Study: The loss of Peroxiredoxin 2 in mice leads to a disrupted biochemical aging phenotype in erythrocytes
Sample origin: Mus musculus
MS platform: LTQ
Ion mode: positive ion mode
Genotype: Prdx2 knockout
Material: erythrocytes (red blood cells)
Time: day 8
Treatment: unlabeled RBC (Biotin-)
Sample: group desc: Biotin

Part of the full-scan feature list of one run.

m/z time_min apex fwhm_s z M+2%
290.3 4.87 4.1e4 3 - -
841.6 4.87 4.0e4 2 - -
828.5 4.87 2.9e4 2 - -
824.8 4.87 2.7e4 2 - -
867.3 4.87 2.7e4 2 - -
901.2 4.87 2.7e4 2 - -
602.3 4.87 2.7e4 3 - -
921.1 4.87 2.5e4 5 1 -
459.3 4.87 2.4e4 4 - -
694.6 4.87 2.4e4 4 - -
836.0 4.87 1.9e4 4 - -
609.6 4.87 3.4e4 2 - -
840.0 4.87 2.5e4 5 - -
748.5 4.87 2.2e4 3 - -
909.4 4.87 1.9e4 2 - -
808.4 4.87 1.8e4 2 - -
999.6 4.88 4.7e4 2 - -
882.2 4.88 3.9e4 7 1 -
884.7 4.88 3.9e4 5 - -
869.3 4.88 3.4e4 3 - -
957.5 4.88 3.3e4 3 - -
949.1 4.88 3.0e4 2 - -
875.8 4.88 1.9e4 3 - -
911.6 4.88 1.6e4 3 - -
340.5 4.88 1.0e4 4 - -
122.3 4.88 8.4e3 8 - -
952.6 4.89 2.0e4 6 - -
866.0 4.89 1.7e4 4 - -
453.5 4.89 1.5e4 3 - -
878.1 4.89 1.4e4 4 - -
847.0 4.89 1.2e4 3 - -
576.1 4.89 1.1e4 3 - -
835.2 4.89 2.2e4 5 - -
830.0 4.89 1.8e4 3 - -
560.3 4.89 1.7e4 2 - -
994.5 4.89 1.7e4 5 - -
432.3 4.89 1.2e4 9 - -
390.4 4.89 9.0e3 3 - -
627.0 4.89 7.5e3 4 - -
418.2 4.90 6.1e4 2 - -
411.7 4.90 3.9e4 6 - -
854.5 4.90 2.9e4 5 - -
423.2 4.90 1.8e4 2 - -
446.2 4.90 1.3e4 5 - -
986.9 4.90 1.2e4 4 - -
409.3 4.91 2.4e4 10 - -
887.6 4.91 2.4e4 5 - -
408.4 4.91 1.9e4 4 - -
984.2 4.91 1.3e4 6 - -
477.5 4.91 1.2e4 4 - -
688.1 4.91 1.2e4 3 - -
476.3 4.91 1.1e4 5 - -
784.3 4.91 1.1e4 3 - -
470.2 4.91 7.9e3 3 - -
463.3 4.91 7.9e3 5 - -
255.2 4.92 4.5e4 2 - -
978.0 4.92 2.8e4 3 - -
219.1 4.92 2.0e4 10 - -
812.4 4.92 2.0e4 7 - -
488.2 4.92 1.4e4 3 - -
913.7 4.92 1.4e4 8 - -
675.4 4.92 1.3e4 4 - -
936.3 4.92 1.3e4 3 - -
154.3 4.92 8.2e3 8 - -
900.2 4.92 2.4e4 7 - -
997.3 4.92 2.2e4 3 - -
753.2 4.92 1.2e4 4 - -
750.3 4.92 1.1e4 4 - -
637.3 4.92 1.0e4 4 - -
406.1 4.92 9.7e3 6 - -
919.6 4.93 4.9e4 3 1 -
262.0 4.93 3.2e4 3 - -
267.2 4.93 3.2e4 3 - -
526.2 4.93 2.6e4 2 1 -
843.3 4.93 2.2e4 5 1 -
799.3 4.93 2.2e4 3 - -
425.4 4.93 1.8e4 4 - -
862.4 4.93 1.7e4 4 - -
144.2 4.93 1.1e4 13 - -
839.1 4.93 8.9e3 4 - -
874.8 4.93 7.6e3 3 - -
510.4 4.93 7.5e3 4 - -
498.2 4.94 6.2e4 2 1 -
205.0 4.94 4.9e4 17 - -
503.4 4.94 4.4e4 3 1 -
956.5 4.94 3.4e4 1 - -
208.2 4.94 2.8e4 22 - -
811.2 4.94 2.2e4 4 - -
977.1 4.94 2.0e4 2 - -
128.3 4.94 1.0e4 14 - -
814.3 4.94 8.1e3 6 - -
547.3 4.94 5.6e4 3 1 14
402.4 4.94 4.3e4 3 - -
403.2 4.94 3.0e4 2 - -
939.1 4.94 2.8e4 7 1 -
955.2 4.94 2.2e4 3 - -
960.8 4.94 1.1e4 3 - -
792.6 4.94 9.7e3 2 - -
673.4 4.94 8.0e3 9 - -
591.3 4.95 3.4e4 3 1 -
